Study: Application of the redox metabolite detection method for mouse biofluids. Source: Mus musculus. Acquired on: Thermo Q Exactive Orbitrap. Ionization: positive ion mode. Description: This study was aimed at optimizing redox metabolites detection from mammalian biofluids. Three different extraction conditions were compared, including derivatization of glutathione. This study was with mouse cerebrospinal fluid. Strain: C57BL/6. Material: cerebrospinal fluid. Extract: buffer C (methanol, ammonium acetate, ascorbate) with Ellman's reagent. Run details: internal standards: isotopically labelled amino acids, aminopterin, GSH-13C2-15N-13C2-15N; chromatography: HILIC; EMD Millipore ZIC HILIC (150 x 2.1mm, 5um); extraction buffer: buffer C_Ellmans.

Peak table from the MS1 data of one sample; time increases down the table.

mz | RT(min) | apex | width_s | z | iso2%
202.071 | 7.73 | 1.9e4 | 12 | - | -
379.030 | 7.76 | 2.8e4 | 20 | - | -
125.038 | 7.76 | 2.7e4 | 29 | - | -
277.179 | 7.76 | 2.4e4 | 23 | - | -
180.069 | 7.76 | 1.9e4 | 9 | - | -
279.180 | 7.79 | 2.3e4 | 21 | - | -
209.003 | 7.81 | 6.2e4 | 20 | - | -
144.175 | 7.81 | 3.1e4 | 59 | - | -
172.141 | 7.81 | 2.4e4 | 21 | - | -
99.055 | 7.81 | 2.4e4 | 15 | - | -
254.024 | 7.81 | 2.0e4 | 9 | - | -
161.092 | 7.84 | 1.0e5 | 17 | - | -
183.162 | 7.84 | 8.6e4 | 11 | - | -
229.154 | 7.84 | 6.9e4 | 21 | - | -
88.112 | 7.84 | 2.9e4 | 30 | - | -
364.342 | 7.84 | 2.8e4 | 9 | - | -
247.165 | 7.84 | 2.8e4 | 14 | - | -
276.071 | 7.84 | 2.5e4 | 23 | - | -
122.060 | 7.84 | 2.4e4 | 12 | - | -
333.300 | 7.84 | 2.3e4 | 11 | - | -
355.116 | 7.84 | 2.3e4 | 14 | - | -
339.264 | 7.86 | 1.2e5 | 155 | - | -
173.092 | 7.86 | 6.9e4 | 18 | - | -
260.076 | 7.86 | 3.7e4 | 23 | - | -
355.284 | 7.86 | 3.0e4 | 62 | - | -
185.159 | 7.86 | 3.0e4 | 9 | - | -
115.075 | 7.86 | 2.2e4 | 20 | - | -
334.053 | 7.89 | 5.4e4 | 20 | - | -
341.155 | 7.89 | 4.8e4 | 17 | - | -
296.097 | 7.89 | 4.3e4 | 18 | - | -
423.012 | 7.89 | 3.2e4 | 11 | - | -
234.982 | 7.89 | 2.6e4 | 36 | - | -
752.513 | 7.89 | 2.6e4 | 23 | - | -
126.895 | 7.89 | 2.5e4 | 17 | - | -
188.129 | 7.91 | 2.9e4 | 42 | - | -
112.039 | 7.91 | 2.8e4 | 44 | - | -
189.051 | 7.91 | 2.4e4 | 23 | - | -
157.122 | 7.91 | 2.1e4 | 14 | - | -
155.010 | 7.94 | 6.4e4 | 15 | - | -
198.010 | 7.94 | 4.1e4 | 24 | - | -
208.191 | 7.94 | 2.8e4 | 50 | - | -
295.113 | 7.94 | 2.5e4 | 11 | - | -
124.897 | 7.94 | 2.2e4 | 17 | - | -
211.019 | 7.96 | 6.7e4 | 18 | - | -
248.076 | 7.96 | 4.6e4 | 15 | - | -
171.040 | 7.96 | 3.1e4 | 54 | - | -
321.092 | 7.96 | 2.8e4 | 33 | - | -
224.113 | 7.96 | 2.7e4 | 15 | - | -
162.099 | 7.96 | 2.4e4 | 17 | - | -
157.170 | 7.99 | 4.3e4 | 56 | - | -
244.118 | 7.99 | 4.1e4 | 33 | - | -
600.467 | 7.99 | 3.5e4 | 30 | - | -
377.118 | 7.99 | 3.3e4 | 17 | - | -
238.180 | 7.99 | 3.1e4 | 24 | - | -
220.133 | 7.99 | 2.9e4 | 12 | - | -
425.287 | 7.99 | 2.6e4 | 14 | - | -
193.122 | 7.99 | 2.4e4 | 14 | - | -
317.149 | 7.99 | 2.4e4 | 17 | - | -
665.465 | 7.99 | 2.2e4 | 14 | - | -
249.108 | 8.01 | 9.0e4 | 30 | - | -
218.113 | 8.01 | 8.9e4 | 15 | - | -
238.111 | 8.01 | 7.9e4 | 29 | - | -
181.008 | 8.01 | 7.1e4 | 26 | - | -
146.117 | 8.01 | 6.5e4 | 17 | - | -
232.081 | 8.01 | 4.6e4 | 44 | - | -
207.061 | 8.01 | 3.4e4 | 71 | - | -
243.108 | 8.01 | 3.4e4 | 23 | - | -
217.154 | 8.01 | 3.2e4 | 15 | - | -
162.040 | 8.01 | 3.1e4 | 30 | - | -
408.179 | 8.01 | 3.0e4 | 15 | - | -
287.221 | 8.01 | 3.0e4 | 42 | - | -
307.095 | 8.01 | 2.9e4 | 6 | - | -
111.055 | 8.01 | 2.6e4 | 12 | - | -
141.006 | 8.01 | 2.5e4 | 18 | - | -
210.112 | 8.01 | 2.2e4 | 11 | - | -
480.234 | 8.01 | 2.1e4 | 27 | - | -
225.071 | 8.04 | 1.3e5 | 65 | - | -
340.047 | 8.04 | 6.2e4 | 17 | - | -
150.027 | 8.04 | 4.7e4 | 413 | - | -
80.948 | 8.04 | 4.6e4 | 26 | - | -
285.200 | 8.04 | 4.3e4 | 54 | - | -
156.984 | 8.04 | 4.1e4 | 24 | - | -
340.267 | 8.04 | 3.6e4 | 45 | - | -
263.000 | 8.04 | 3.0e4 | 17 | - | -
214.071 | 8.04 | 2.9e4 | 26 | - | -
115.112 | 8.04 | 2.8e4 | 68 | - | -
499.057 | 8.04 | 2.6e4 | 12 | - | -
125.096 | 8.04 | 2.6e4 | 44 | - | -
115.957 | 8.04 | 2.5e4 | 18 | - | -
214.253 | 8.04 | 2.0e4 | 9 | - | -
713.066 | 8.06 | 1.1e5 | 20 | - | -
711.069 | 8.06 | 9.0e4 | 18 | - | -
338.050 | 8.06 | 7.9e4 | 17 | - | -
195.038 | 8.06 | 5.3e4 | 20 | - | -
342.043 | 8.06 | 4.4e4 | 14 | - | -
169.122 | 8.06 | 3.5e4 | 137 | - | -
112.076 | 8.06 | 2.2e4 | 17 | - | -
319.005 | 8.09 | 1.1e5 | 20 | - | -
279.118 | 8.09 | 5.5e4 | 18 | - | -
709.071 | 8.09 | 4.8e4 | 17 | - | -
